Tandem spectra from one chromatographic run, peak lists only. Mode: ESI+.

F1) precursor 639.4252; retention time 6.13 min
# >50%
313.2729	379.0509	465.3295	512.3218	629.3085	637.3766
# 15-50%
133.9846	187.1444	205.1206	211.1531	287.1520	289.0921	314.2699	334.2004	338.1707	376.2082	404.9322	407.2785	412.3106	433.1291	440.2953	448.0383	456.3503	457.3301	466.3332	483.7826	497.1642	504.3524	514.7122	519.3326	553.3257	579.2833	581.1146	588.2659	605.2629	618.7832

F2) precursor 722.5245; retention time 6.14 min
# >50%
121.0653	239.0874	240.0886	241.1908	247.2011	277.0746	336.6754	387.0321	396.2722	406.0825	430.9035	437.2187	449.3199	451.1146	469.0666	489.1512	496.3217	545.3816	590.7691	640.3052	641.1667	641.3380	652.1035	674.0529	705.3334	719.2907
# 15-50%
125.1349	148.0838	237.0391	241.1061	372.9956	441.3065	452.1043	460.7657	461.3212	592.3132

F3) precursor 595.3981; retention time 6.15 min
# >50%
313.2835
# 15-50%
134.0375	162.0229	170.0754	174.0566	175.1190	177.1105	200.1456	202.0818	221.1419	226.9419	233.1816	288.9261	290.6947	315.3113	356.9132	392.1780	392.8799	396.2204	400.1163	402.2969	415.2624	415.3428	423.3349	424.6668	434.6959	462.9081	505.6938	515.3170	525.1585	534.6006	549.1571	554.3229	558.7410	575.3997	591.8430

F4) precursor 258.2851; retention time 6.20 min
# >50%
179.9641	256.2986
# 15-50%
85.0593	101.9452	109.0979	139.0139	153.0731	170.0132	170.9383	178.0548	183.0665	184.1128	186.1139	187.1444	189.1646	197.0604	198.2188	211.2061	217.0296	220.0896	228.1159	237.0391	239.1488	240.0793	241.0424	249.3066	256.1470	256.2549

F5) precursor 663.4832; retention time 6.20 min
# >50%
661.4509
# 15-50%
125.0926	133.0807	171.1079	175.0967	182.1064	187.1117	189.0688	191.1021	204.9296	221.1302	237.1494	245.0916	248.2080	255.1700	311.2603	327.1826	357.2068	436.1995	461.1757	475.3446	503.3784	511.3130	524.0187	527.2726	538.8383	565.5695	589.2944	595.3011	595.3896	620.1948	621.4097	645.3207	659.4015	659.7644	661.2938

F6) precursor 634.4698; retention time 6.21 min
# >50%
106.8807	248.2205	271.9666	362.9351	553.2911	617.4192	631.3593
# 15-50%
127.0322	151.1413	158.9596	195.0095	213.1097	221.1450	244.1236	247.2021	271.0352	281.1042	291.2400	309.1921	313.2821	317.0633	335.1870	381.0878	430.9074	487.2249	517.1306	525.2767	567.3242	568.9208	612.0288	617.6250	618.4195

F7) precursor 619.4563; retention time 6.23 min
# >50%
617.4168
# 15-50%
133.0853	137.0591	153.0780	177.1131	221.1371	232.0858	241.1845	297.2774	311.2603	313.1769	314.2768	317.2511	323.1851	336.2591	344.7166	348.9160	389.1766	390.8274	409.1240	411.2644	429.0421	445.0520	464.2667	468.2635	468.7933	476.4647	482.6799	484.7372	513.2590	552.3474	571.1731	610.6804	616.2211	617.2491	617.2993

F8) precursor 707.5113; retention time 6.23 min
# >50%
95.0467	97.1028	163.1472	227.9656	229.0968	316.0823	457.0221	512.8173	515.1184	541.1461	552.3615	601.2689	639.4051	640.3989	640.7079	644.7090	646.7675	662.1539	704.3397	705.3696	705.4751
# 15-50%
220.9289	229.2144	262.1768	268.2312	280.2640	298.2734	319.2572	328.2238	335.2635	336.2554	357.0563	421.2329	439.7482	629.7926	686.2242

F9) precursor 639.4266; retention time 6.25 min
# >50%
185.1347	225.1044	313.2773	444.9169	463.3403	468.2196	553.2997	636.4376	637.3712	637.7741
# 15-50%
133.0827	144.0831	161.0968	177.1075	214.1129	215.1538	243.0918	244.0392	288.9161	303.0837	303.1391	331.2192	350.9184	359.2025	417.2061	451.7311	453.3103	514.2867	544.1169	550.2623	569.0812	584.7462	592.6269	621.4185	624.4486	637.3282

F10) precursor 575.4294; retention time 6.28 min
# >50%
573.3955
# 15-50%
124.0927	133.0875	147.0778	163.1115	164.0788	173.0157	177.1184	207.1005	209.1117	229.1358	237.1093	241.1008	247.1966	248.2109	313.2682	332.9967	334.8370	335.2450	357.3230	359.2141	386.0729	419.1600	431.2666	435.7087	447.2582	473.1597	519.6949	521.2659	525.9613	557.2035	565.7299	572.7433	572.7767	573.2484	573.8775

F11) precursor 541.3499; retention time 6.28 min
# >50%
112.9902	170.9537	217.0352	218.0539	226.9688	279.1487	308.0380	371.2137	451.5538	475.0621	475.8867	500.1279	507.9877	539.2352	539.2875	539.3755
# 15-50%
341.2296	463.4947	482.1243	538.3297

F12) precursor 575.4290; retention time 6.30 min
# >50%
573.3979
# 15-50%
335.2583	529.3768
# <15%
90.9757	121.0608	121.1025	168.0388	171.1201	177.1132	181.0122	192.1104	209.0759	211.1299	219.0544	235.1277	236.1268	247.0366	291.2414	292.2306	311.1655	313.2748	317.2546	335.1614	337.1830	381.1149	385.2172	391.9771	427.3041	461.1671	500.7560	513.1733	528.7360	541.0534	572.3628	573.2636	573.8303

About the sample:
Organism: Cyanobacteria
Mass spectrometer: maXis
Preparation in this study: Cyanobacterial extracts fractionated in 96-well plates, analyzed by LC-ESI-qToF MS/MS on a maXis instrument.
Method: LC-ESI-qToF MS/MS, maXis
Dataset: Cyanobacteria
Repository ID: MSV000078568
